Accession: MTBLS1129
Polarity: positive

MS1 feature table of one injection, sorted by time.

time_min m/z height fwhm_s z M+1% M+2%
7.61 716.396 4.6e3 2 - - -
7.62 425.287 1.7e4 3 1 20 -
7.62 313.274 8.9e3 3 1 22 -
7.62 740.482 5.8e3 4 - - -
7.62 744.588 5.3e3 2 - - -
7.63 133.064 3.7e3 5 - - -
7.64 229.139 5.3e3 5 - - -
7.64 166.106 4.6e3 17 - - -
7.65 428.333 5.6e3 6 - - -
7.65 149.081 4.9e3 4 - - -
7.65 427.305 5.8e3 20 - - -
7.65 709.489 3.9e3 3 - - -
7.65 163.096 3.2e3 3 - - -
7.65 189.113 3.1e3 2 - - -
7.66 387.182 2.3e4 3 1 21 34
7.66 369.210 1.6e4 2 1 19 -
7.66 313.255 9.7e3 2 - - -
7.66 229.142 5.3e3 3 - - -
7.66 247.167 4.3e3 6 - - -
7.66 471.335 3.9e3 5 - - -
7.66 506.359 3.9e3 4 - - -
7.66 353.231 3.4e3 2 - - -
7.66 284.910 3.4e3 13 - - -
7.66 182.962 4.3e3 63 - - -
7.66 445.336 4.1e3 10 - - -
7.67 762.601 7.9e3 6 - - -
7.67 217.107 6.6e3 2 - - -
7.67 583.323 1.0e4 13 - - -
7.67 565.313 6.4e3 15 - - -
7.68 713.443 4.6e3 26 - - -
7.68 443.218 4.9e3 1 - - -
7.69 850.553 2.0e4 3 1 36 22
7.69 768.581 1.6e4 3 1 39 -
7.69 546.485 1.3e4 6 1 39 -
7.69 407.255 1.3e4 11 1 22 -
7.69 376.318 1.3e4 4 1 22 -
7.69 835.663 1.0e4 3 1 48 21
7.69 794.599 9.1e3 3 - - -
7.69 385.177 9.1e3 5 - - -
7.69 437.195 8.6e3 5 1 25 13
7.69 344.242 8.1e3 3 1 33 -
7.69 834.595 7.8e3 3 - - -
7.69 876.570 7.7e3 2 1 39 -
7.69 175.146 7.1e3 3 - - -
7.69 832.578 6.9e3 5 - - -
7.69 161.131 6.6e3 4 - - -
7.69 193.158 6.4e3 3 - - -
7.69 189.163 5.9e3 3 - - -
7.69 744.590 5.6e3 3 - - -
7.69 163.148 5.4e3 2 - - -
7.69 207.173 5.3e3 3 - - -
7.69 776.526 5.1e3 3 - - -
7.69 867.537 5.0e3 6 - - -
7.69 147.116 4.9e3 3 - - -
7.69 645.297 4.5e3 19 - - -
7.69 465.235 4.1e3 3 - - -
7.69 218.151 4.1e3 26 - - -
7.69 740.553 3.9e3 2 - - -
7.69 792.583 3.8e3 3 - - -
7.69 165.124 3.5e3 2 - - -
7.69 770.608 3.4e3 8 - - -
7.69 742.562 3.4e3 3 - - -
7.69 941.614 3.3e3 2 1 58 -
7.69 119.085 3.3e3 4 - - -
7.69 135.116 3.3e3 3 - - -
7.69 818.598 3.2e3 3 - - -
7.69 766.567 2.0e4 3 1 39 -
7.69 727.567 2.0e4 3 1 37 9
7.69 447.248 1.8e4 8 1 19 -
7.69 335.165 1.8e4 3 1 19 -
7.69 469.230 1.8e4 3 1 20 -
7.69 393.199 1.6e4 2 1 16 -
7.69 854.563 1.1e4 3 1 46 18
7.69 798.541 1.0e4 3 1 20 -
7.69 782.848 9.3e3 2 - - -
7.69 707.374 9.2e3 3 - - -
7.69 781.554 8.9e3 34 - - -
7.69 639.389 8.9e3 3 1 37 57
7.69 461.187 8.7e3 3 1 20 -
7.69 360.221 7.6e3 3 - - -
7.69 807.578 6.0e3 14 - - -
7.69 723.495 5.7e3 3 - - -
7.69 614.453 5.6e3 2 - - -
7.69 341.161 5.6e3 4 - - -
7.69 179.142 5.1e3 3 - - -
7.69 371.161 5.0e3 4 - - -
7.69 303.217 4.0e3 3 - - -
7.69 700.488 3.7e3 2 - - -
7.69 105.069 3.5e3 3 - - -
7.69 575.503 3.4e3 19 - - -
7.69 724.509 3.4e3 4 - - -
7.69 578.518 3.4e3 10 - - -
7.69 334.166 3.3e3 3 - - -
7.70 824.550 4.8e3 4 1 38 43
7.70 362.244 4.4e3 4 - - -
7.70 236.073 3.6e3 2 - - -
7.71 626.393 4.5e3 28 - - -
7.71 623.315 2.0e4 16 1 26 -
7.71 158.153 3.2e3 46 - - -
7.72 909.542 3.8e3 14 - - -
7.73 185.114 7.5e3 33 - - -
7.73 353.266 4.8e3 3 - - -
7.73 415.233 3.8e3 3 - - -
7.76 672.524 3.7e3 3 - - -
7.76 149.081 5.3e3 52 - - -
7.76 445.336 4.4e3 16 - - -
7.77 111.091 3.6e3 2 - - -
7.77 229.142 6.5e3 4 - - -
7.78 359.241 4.7e3 12 - - -
7.78 753.534 4.1e3 3 - - -
7.79 338.341 6.5e3 24 - - -
7.79 492.345 5.6e3 3 - - -
7.79 554.318 4.9e3 3 1 29 -
7.79 709.494 4.5e3 77 - - -
7.79 369.342 4.1e3 4 - - -
7.80 210.127 6.8e3 3 - - -
7.80 236.073 4.8e3 5 - - -
7.80 559.130 3.6e3 3 - - -
7.80 574.385 1.5e4 3 1 29 -
7.80 104.106 6.5e3 6 - - -
7.80 584.475 5.7e3 3 1 31 -
7.81 331.263 2.0e4 2 1 21 -
7.81 437.194 5.9e3 16 1 34 -
7.82 375.225 1.3e4 3 1 23 -
7.82 387.181 5.4e3 3 - - -
7.82 540.448 6.8e3 3 1 31 -
7.82 438.502 3.6e3 3 - - -
7.83 357.299 1.8e4 3 1 22 -
7.83 379.282 1.7e4 3 1 20 -
7.83 744.576 6.0e3 18 - - -
7.83 247.241 5.2e3 1 - - -
7.83 471.330 4.1e3 25 - - -
7.83 580.337 3.9e3 4 - - -
7.83 558.352 1.8e4 3 - - -
7.83 559.365 5.5e3 3 - - -
7.83 441.247 4.3e3 3 1 36 -
7.84 577.413 1.4e4 73 - - -
7.84 494.317 7.9e3 27 - - -
7.84 496.422 5.3e3 2 - - -
7.84 501.377 4.6e3 3 - - -
7.85 363.183 2.0e4 3 1 20 37
7.85 578.416 1.3e4 4 1 25 -
7.85 289.250 5.1e3 3 - - -
7.85 600.398 4.9e3 3 - - -
7.85 345.212 4.3e3 3 - - -
7.85 69.994 3.8e3 24 - - -
7.85 772.617 3.6e3 23 - - -
7.85 351.226 8.9e3 3 - - -
7.85 726.517 5.1e3 3 - - -
7.85 218.148 3.5e3 5 - - -
7.86 457.348 6.4e3 3 1 32 -
7.86 460.271 4.2e3 21 - - -
7.86 445.329 4.0e3 3 - - -
7.86 282.277 3.9e3 6 - - -
7.87 665.466 8.1e3 63 - - -
7.87 753.527 5.8e3 12 - - -
7.87 727.572 4.9e3 3 - - -
7.87 91.008 3.7e3 23 - - -
7.87 539.347 1.0e4 3 1 23 -
7.87 371.100 5.7e3 3 - - -
7.87 355.067 4.5e3 2 1 36 -
7.88 559.130 1.6e4 3 1 46 37
7.88 91.504 1.5e4 25 - - -
7.88 98.961 1.7e4 25 - - -
7.88 167.986 4.8e3 32 - - -
7.88 305.154 3.4e3 7 - - -
7.88 369.296 3.1e3 3 - - -
7.89 334.309 4.7e3 3 - - -
7.90 145.954 4.2e3 25 - - -
7.90 909.539 3.2e3 13 - - -
7.90 99.513 1.3e4 25 - - -
7.90 100.510 5.9e3 25 - - -
7.90 236.070 5.4e3 8 - - -
7.91 165.990 1.1e4 94 - - -
7.91 284.910 3.6e3 24 - - -
7.91 217.104 9.4e3 23 - - -
7.91 111.020 4.3e3 8 - - -
7.91 230.141 3.3e3 7 - - -
7.92 337.104 5.1e3 39 - - -
7.92 406.263 6.7e3 40 - - -
7.93 140.996 1.4e4 39 - - -
7.93 134.116 4.4e3 30 - - -
7.93 100.956 7.0e3 26 - - -
7.93 565.361 4.9e3 3 - - -
7.93 111.091 4.4e3 2 - - -
7.93 305.159 3.3e3 4 - - -
7.94 184.985 1.7e4 29 - - -
7.94 143.959 1.0e4 25 - - -
7.94 220.023 3.9e3 17 - - -
7.94 812.537 3.2e3 2 - - -
7.94 361.234 1.8e4 56 1 21 -
7.94 162.105 3.6e3 4 - - -
7.95 428.335 9.9e3 20 - - -
7.95 186.981 6.4e3 29 - - -
7.95 384.307 3.9e3 20 - - -
7.95 261.130 7.6e3 46 - - -
7.96 236.073 5.2e3 4 - - -
7.96 604.437 3.9e3 12 - - -
7.97 554.296 3.1e3 3 - - -
7.98 868.550 3.1e3 3 - - -
7.98 667.558 6.0e3 4 1 51 -
7.98 516.577 3.6e3 2 - - -
7.99 489.361 8.5e3 74 - - -
7.99 322.348 8.0e3 4 1 24 -
7.99 229.142 7.4e3 2 - - -
7.99 340.352 3.6e3 6 - - -
7.99 868.542 3.2e3 20 - - -
8.00 727.565 5.4e3 13 - - -
8.00 163.098 4.3e3 19 - - -
8.00 758.561 7.3e3 29 - - -
8.01 280.096 6.6e3 84 - - -
8.01 310.311 5.4e3 2 - - -
8.01 393.207 4.8e3 2 - - -
8.01 167.991 4.8e3 3 - - -
8.02 730.537 2.3e4 29 1 33 9
8.02 518.356 1.6e4 4 1 25 -
8.02 704.522 9.2e3 31 - - -
8.02 564.339 8.3e3 4 - - -
8.02 746.598 6.5e3 42 1 33 -
8.02 744.577 6.4e3 5 - - -
8.02 387.198 5.5e3 3 1 28 -
8.02 371.226 4.2e3 3 - - -
8.02 562.422 3.9e3 5 - - -
8.02 812.612 3.8e3 6 - - -
8.02 565.350 3.7e3 3 - - -
8.02 678.506 3.5e3 21 - - -
8.02 796.623 3.2e3 18 - - -
8.02 282.277 3.1e3 6 - - -
8.02 807.570 1.7e4 21 - - -
8.02 400.304 4.4e3 65 - - -
8.02 774.543 3.4e3 18 - - -
8.02 540.336 3.3e3 5 - - -
8.02 772.618 3.2e3 25 1 45 -
8.03 762.589 8.9e3 26 - - -
8.03 422.300 8.1e3 6 1 23 -
8.03 354.286 6.6e3 49 - - -
8.03 406.534 5.0e3 3 - - -
8.03 813.683 4.1e3 22 1 55 -
8.03 360.322 4.1e3 5 - - -
8.03 220.026 4.0e3 2 - - -
8.03 190.107 3.6e3 95 - - -
8.03 561.409 3.5e3 8 - - -
8.03 218.151 3.4e3 3 - - -
8.03 321.313 3.3e3 5 - - -
8.04 199.187 8.6e3 60 - - -
8.04 229.139 8.3e3 21 - - -
8.04 466.531 4.8e3 4 1 39 -
8.04 329.270 3.3e3 10 2 46 -
8.05 560.407 7.7e3 6 1 45 -
8.05 163.098 3.8e3 7 - - -
8.06 445.331 4.6e3 6 - - -
8.06 247.167 4.3e3 14 - - -
8.06 471.332 4.0e3 32 - - -
8.07 676.545 2.1e4 13 - - -
8.07 762.602 7.6e3 3 - - -
8.07 867.542 6.6e3 35 - - -
8.08 833.586 4.6e3 30 - - -
8.08 744.589 6.2e3 5 - - -
8.08 564.437 4.2e3 2 - - -
8.08 230.141 3.3e3 6 - - -
8.09 395.220 2.0e4 3 1 21 41
8.09 727.578 5.4e3 4 - - -
8.10 184.072 8.3e3 29 - - -
8.10 236.073 6.3e3 6 - - -
8.10 677.549 4.4e3 12 - - -
8.10 218.151 3.7e3 3 - - -
8.10 393.214 3.6e3 4 - - -
8.10 733.517 3.6e3 3 2 95 -
8.10 393.222 3.3e3 4 - - -
8.10 167.990 3.1e3 13 - - -
8.10 889.525 3.1e3 31 - - -
8.11 247.167 3.5e3 2 - - -
8.11 197.172 2.3e4 60 - - -
8.11 196.313 5.8e3 59 - - -
8.11 104.106 3.2e3 10 - - -
8.12 711.504 7.5e3 3 2 69 -
8.12 713.986 4.7e3 3 2 88 -
8.12 564.339 3.9e3 3 1 41 -
8.13 546.392 2.1e4 4 1 30 8
8.13 543.363 4.5e3 4 1 30 -
8.13 691.970 4.8e3 3 2 84 -
8.13 774.540 3.6e3 16 - - -
8.14 568.373 1.1e4 4 1 44 12
8.14 689.493 8.3e3 3 2 68 -
8.14 798.542 7.1e3 3 - - -
8.14 896.535 5.2e3 3 1 52 -
8.14 638.450 3.8e3 6 - - -
8.14 824.553 3.4e3 19 - - -
8.14 818.599 3.2e3 3 - - -
8.15 495.246 2.3e4 3 1 21 -
8.15 413.266 2.0e4 18 1 22 -
8.15 766.564 2.0e4 3 1 36 -
8.15 625.390 1.7e4 43 1 32 8
8.15 380.208 1.6e4 3 1 19 39
8.15 768.582 1.5e4 3 1 35 -
8.15 850.551 1.3e4 3 1 39 -
8.15 832.580 1.3e4 21 - - -
8.15 681.576 1.2e4 4 1 44 11
8.15 339.183 1.1e4 3 1 21 36
8.15 782.851 9.9e3 2 - - -
8.15 301.075 9.3e3 11 1 16 -
8.15 794.596 8.2e3 3 - - -
8.15 700.487 8.1e3 3 - - -
8.15 339.288 7.9e3 13 - - -
8.15 835.662 7.7e3 4 1 45 18
8.15 820.516 7.3e3 7 1 39 20
8.15 812.561 6.9e3 2 - - -
8.15 872.536 5.8e3 3 1 39 -
8.15 846.524 5.4e3 3 1 38 -
8.15 796.592 5.4e3 2 - - -
8.15 327.225 5.3e3 2 - - -
8.15 876.569 5.2e3 3 1 46 -
8.15 792.585 4.4e3 4 - - -
8.15 790.546 4.4e3 11 - - -
8.15 770.498 4.3e3 16 1 63 -
8.15 283.265 3.7e3 2 - - -
8.15 765.497 3.3e3 4 - - -
8.15 483.245 3.3e3 3 - - -
8.15 265.253 2.1e4 3 - - -
8.15 433.270 1.2e4 16 1 30 -
8.15 834.596 7.5e3 7 - - -
8.15 437.191 5.7e3 13 1 27 -
8.15 378.210 5.1e3 3 1 23 -
8.15 740.535 4.6e3 7 - - -
8.15 567.366 4.4e3 3 - - -
8.15 728.579 4.3e3 3 - - -
8.15 283.261 4.1e3 3 - - -
8.15 643.254 3.1e3 15 - - -
8.16 667.480 9.2e3 3 2 79 -
8.16 669.955 5.6e3 4 2 85 -
8.16 220.023 4.4e3 12 - - -
8.16 158.153 3.8e3 45 - - -
8.17 702.559 1.0e4 15 - - -
8.17 494.317 9.5e3 30 - - -
8.17 651.566 7.2e3 4 1 41 -
8.18 645.467 1.3e4 3 2 71 -
8.18 647.942 7.7e3 3 2 81 -
8.18 236.070 6.2e3 4 - - -
8.18 748.525 4.3e3 26 1 57 -
8.19 354.284 6.9e3 37 - - -
8.19 185.114 6.7e3 52 - - -
8.20 623.453 1.6e4 3 2 69 -
8.20 762.601 6.5e3 5 1 19 -
8.20 628.404 3.6e3 3 2 59 -
8.20 399.254 3.1e3 5 - - -
8.20 625.927 1.0e4 2 2 75 -
8.20 719.626 4.6e3 4 1 45 -
8.21 194.153 1.7e4 108 - - -
8.21 603.916 1.0e4 3 2 88 -
8.21 731.532 5.7e3 4 - - -
8.21 445.336 4.0e3 28 - - -
8.21 407.334 3.9e3 12 - - -
8.21 606.395 3.7e3 3 2 65 -
8.21 248.055 3.6e3 8 - - -
8.22 601.440 1.7e4 3 2 64 -
8.22 351.287 7.5e3 3 - - -
8.22 762.587 6.0e3 7 - - -
8.22 236.073 6.2e3 13 - - -
8.22 421.234 3.6e3 38 - - -
8.22 350.279 3.1e3 3 - - -
8.23 451.319 1.7e4 3 1 22 -
8.23 399.249 3.8e3 28 - - -
8.23 579.426 1.8e4 3 2 67 -
8.23 494.564 1.2e4 4 1 34 -
8.23 581.906 1.1e4 3 2 64 -
8.24 383.203 1.4e4 24 - - -
8.24 166.105 6.6e3 32 - - -
8.24 584.381 4.7e3 3 2 50 -
8.24 452.317 3.7e3 3 - - -
8.24 218.148 3.3e3 6 - - -
8.24 218.151 3.2e3 4 - - -
8.25 230.141 3.7e3 7 - - -
8.25 567.370 3.6e3 9 - - -
8.25 557.414 1.6e4 3 2 61 -
8.25 559.890 1.1e4 3 2 75 -
8.25 562.367 3.2e3 3 2 57 -
8.26 548.377 6.0e3 4 - - -
8.26 136.021 5.5e3 165 - - -
8.26 384.309 3.6e3 9 - - -
8.27 535.900 8.0e3 3 2 36 -
8.27 669.420 5.7e3 5 - - -
8.27 766.546 4.0e3 3 - - -
8.28 535.401 1.6e4 3 2 57 -
8.28 537.878 1.1e4 3 1 21 -
8.28 568.566 3.7e3 5 1 43 -
8.28 540.355 3.7e3 3 2 57 -
8.28 460.271 3.4e3 22 - - -
8.29 217.104 9.3e3 18 - - -
8.29 426.218 3.3e3 38 - - -
8.29 177.113 3.2e3 107 - - -
8.30 513.388 1.3e4 3 2 59 -
8.30 515.866 1.1e4 3 1 18 -
8.30 319.297 4.4e3 3 1 24 -
8.30 560.414 4.1e3 18 - - -
8.30 518.342 3.8e3 3 2 51 -
8.30 516.377 8.8e3 3 - - -
8.31 428.335 8.8e3 23 1 30 -
8.31 610.577 4.4e3 4 1 40 -
8.31 731.533 4.0e3 8 - - -
8.31 482.862 3.5e3 4 2 57 -
